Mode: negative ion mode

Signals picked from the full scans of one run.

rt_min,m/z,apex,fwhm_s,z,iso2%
4.86,585.873,4.4e1,6,-,-
4.88,223.051,7.0e2,5,-,-
4.88,533.282,1.1e2,4,-,-
4.88,193.044,5.3e1,10,-,-
4.88,302.774,5.3e1,20,-,-
4.93,133.008,1.2e2,5,-,-
5.00,307.775,4.9e1,63,-,-
5.03,302.778,6.5e1,26,-,-
5.07,448.086,1.1e3,4,-,-
5.07,549.003,4.7e2,4,-,-
5.07,550.999,2.1e2,4,-,-
5.07,505.010,1.8e2,4,-,-
5.07,574.958,1.8e2,6,-,-
5.07,589.968,1.7e2,4,-,-
5.07,594.971,1.5e2,3,-,-
5.07,542.001,1.4e2,4,-,-
5.07,648.892,1.4e2,5,-,-
5.07,588.969,1.2e2,4,-,-
5.07,573.956,7.8e1,3,-,-
5.07,718.845,7.8e1,4,-,-
5.07,715.846,4.9e1,4,-,-
5.07,713.849,4.3e1,5,-,-
5.19,302.777,7.3e1,28,-,-
5.20,306.772,6.8e1,14,-,-
5.20,308.779,5.4e1,7,-,-
5.27,305.779,5.3e1,7,-,-
5.32,300.777,4.4e1,30,-,-
5.42,304.777,7.6e1,33,-,-
5.44,308.777,5.8e1,20,-,-
5.46,303.775,4.4e1,89,-,-
5.49,371.230,6.1e1,5,-,-
5.58,308.771,5.2e1,14,-,-
5.76,306.777,6.5e1,59,-,-
5.81,305.777,6.6e1,12,-,-
5.83,300.781,4.2e1,21,-,-
5.85,302.776,6.6e1,14,-,-
5.85,308.780,4.8e1,9,-,-
5.87,306.775,6.6e1,23,-,-
5.98,353.092,1.1e2,5,-,-
5.98,302.778,6.6e1,24,-,-
5.98,146.894,5.0e1,95,-,-
6.00,487.112,7.3e1,4,-,-
6.12,304.775,7.0e1,40,-,-
6.17,240.855,4.4e1,13,-,-
6.21,159.888,1.2e2,365,-,-
6.21,144.891,4.3e1,33,-,-
6.22,308.774,5.7e1,52,-,-
6.29,305.775,6.0e1,47,-,-
6.31,161.888,9.9e1,417,-,-
6.34,179.101,8.3e1,5,-,-
6.36,351.026,4.6e1,4,-,-
6.41,302.774,6.4e1,19,-,-
6.41,307.772,4.5e1,14,-,-
6.44,645.114,4.6e1,5,-,-
6.46,555.124,4.2e1,6,-,-
6.51,307.776,4.7e1,14,-,-
6.53,306.776,6.1e1,27,-,-
6.84,144.891,4.4e1,36,-,-
6.85,306.774,6.3e1,7,-,-
6.90,304.775,7.2e1,39,-,-
6.92,306.777,5.6e1,9,-,-
7.01,156.889,1.1e2,375,-,-
7.01,308.776,5.5e1,16,-,-
7.07,305.773,5.4e1,46,-,-
7.14,302.778,6.2e1,35,-,-
7.19,308.773,4.5e1,7,-,-
7.24,304.777,6.2e1,8,-,-
7.43,307.773,5.6e1,9,-,-
7.43,305.777,5.1e1,33,-,-
7.48,308.772,5.2e1,37,-,-
7.50,306.775,5.4e1,9,-,-
7.53,302.778,5.8e1,71,-,-
7.55,302.775,6.0e1,9,-,-
7.58,304.778,6.8e1,16,-,-
7.63,300.777,4.4e1,6,-,-
7.72,146.894,5.3e1,84,-,-
7.74,162.887,1.9e2,497,1,-
7.80,304.775,6.4e1,27,-,-
7.80,307.775,5.0e1,27,-,-
8.03,146.893,4.3e1,10,-,-
8.11,304.777,5.9e1,63,-,-
8.11,308.774,4.4e1,7,-,-
8.14,305.777,5.0e1,28,-,-
8.16,146.896,4.8e1,12,-,-
8.31,306.773,4.9e1,23,-,-
8.31,308.778,4.4e1,11,-,-
8.33,158.887,9.6e1,449,-,-
8.40,146.893,4.7e1,23,-,-
8.47,144.890,4.2e1,31,-,-
8.48,308.772,4.9e1,26,-,-
8.74,302.777,5.7e1,80,-,-
8.79,306.776,5.2e1,18,-,-
8.91,146.894,4.8e1,18,-,-
9.05,530.069,5.5e1,14,-,-
9.06,634.998,7.2e1,9,-,-
9.06,782.906,4.5e1,12,-,-
9.08,636.997,4.6e1,13,-,-
9.27,308.773,4.8e1,19,-,-
9.32,304.779,4.9e1,29,-,-
9.49,306.775,4.5e1,43,-,-
9.56,100.963,2.3e2,677,-,-
9.83,158.885,6.7e1,9,-,-
9.96,200.885,5.3e1,105,-,-
10.03,302.780,4.9e1,21,-,-
10.07,200.889,5.4e1,11,-,-
10.12,306.772,4.4e1,9,-,-
10.68,156.889,7.2e1,109,-,-
11.22,161.888,7.2e1,108,-,-
11.29,122.965,1.1e2,239,1,-
11.38,146.894,4.3e1,46,-,-
11.58,164.887,7.3e1,112,-,-
11.70,265.138,8.5e1,14,1,-
11.95,146.897,4.2e1,7,-,-
12.02,161.886,4.4e1,8,-,-
12.50,156.889,4.7e1,60,-,-
12.74,202.887,5.0e1,58,-,-
12.89,486.265,4.9e1,7,-,-
13.09,485.264,6.5e1,10,-,-
13.25,202.886,4.4e1,16,-,-
13.26,309.165,5.6e1,21,-,-
13.28,200.885,1.3e2,213,-,-
13.31,159.888,4.8e1,72,-,-
13.55,161.886,4.2e1,40,-,-
13.57,164.885,4.7e1,68,-,-
14.59,160.887,4.3e1,34,-,-
14.71,198.890,4.3e1,29,-,-
14.79,200.886,1.1e2,29,-,-
14.86,160.928,7.7e1,23,-,-
14.90,180.934,9.4e1,24,-,-
14.90,158.933,5.0e1,28,-,-
14.95,198.891,5.2e1,36,-,-
14.96,178.938,4.3e1,24,-,-
15.05,238.858,4.9e1,18,-,-
15.10,156.891,5.7e1,27,-,-
15.12,741.453,5.1e1,41,-,-
15.17,741.459,4.9e1,5,-,-
15.24,161.887,4.9e1,57,-,-
15.29,164.888,5.2e1,85,-,-
15.29,713.168,4.4e1,17,-,-
15.34,200.887,4.4e1,9,-,-
15.39,743.458,4.3e1,8,-,-
15.41,160.887,6.4e1,54,-,-
15.41,156.889,4.7e1,19,-,-
15.51,159.888,6.2e1,76,-,-
15.52,116.921,3.1e2,163,-,-
15.54,240.864,4.3e1,33,-,-
15.63,593.140,6.1e1,33,1,-
15.69,240.860,4.2e1,16,-,-
15.76,357.149,4.3e1,5,-,-
15.78,117.921,6.4e1,7,-,-
15.81,713.158,6.2e1,61,1,-
15.83,925.206,5.0e1,16,-,-
15.97,134.890,4.9e1,64,-,-
16.04,925.200,4.5e1,9,-,-
16.10,100.929,2.6e2,143,-,-
16.14,593.145,4.9e1,41,-,-
16.21,199.844,5.6e1,26,-,-
16.31,117.922,7.5e1,143,-,-
16.36,113.922,5.0e1,106,-,-
16.38,199.845,6.0e1,9,-,-
16.44,383.693,4.2e1,20,-,-
16.46,199.842,6.9e1,15,-,-
16.49,115.914,4.7e2,163,-,-
16.51,713.152,4.7e1,26,-,-
16.53,199.844,6.7e1,40,-,-
16.53,925.208,4.8e1,14,-,-
16.53,713.161,4.5e1,47,-,-
16.55,451.308,1.7e2,5,-,-
16.55,452.319,5.2e1,7,-,-
16.56,201.851,4.5e1,70,-,-
16.56,925.197,4.3e1,13,-,-
16.60,101.930,5.6e1,105,-,-
16.61,383.698,5.9e1,22,-,-
16.63,200.851,1.6e2,82,-,-
16.66,925.216,4.5e1,8,-,-
16.77,915.572,2.9e2,4,1,-
16.80,593.145,4.5e1,4,-,-
16.89,437.327,1.9e2,5,-,-
16.89,805.604,6.8e1,8,-,-
16.89,925.206,5.5e1,11,-,-
16.89,438.324,5.0e1,7,-,-
16.95,925.193,5.4e1,8,-,-
16.97,293.169,1.2e2,37,-,-
17.02,452.399,8.5e1,7,-,-
17.04,465.320,5.9e1,5,-,-
17.07,593.139,5.7e1,15,-,-
17.16,805.596,8.5e1,33,-,-
17.17,451.344,2.3e2,4,-,-
17.23,806.601,6.0e1,40,1,-
17.23,219.977,4.3e1,45,-,-
17.36,293.168,5.1e1,9,-,-
17.43,713.159,5.4e1,45,-,-
17.46,182.981,5.2e1,70,-,-
17.48,926.206,4.6e1,63,-,-
17.50,278.978,5.3e1,71,-,-
17.53,925.210,6.6e1,11,-,-
17.58,925.201,6.7e1,36,-,-
17.68,520.894,5.8e1,8,-,-
17.70,805.602,1.2e2,32,-,-
17.70,316.938,9.5e1,9,-,-
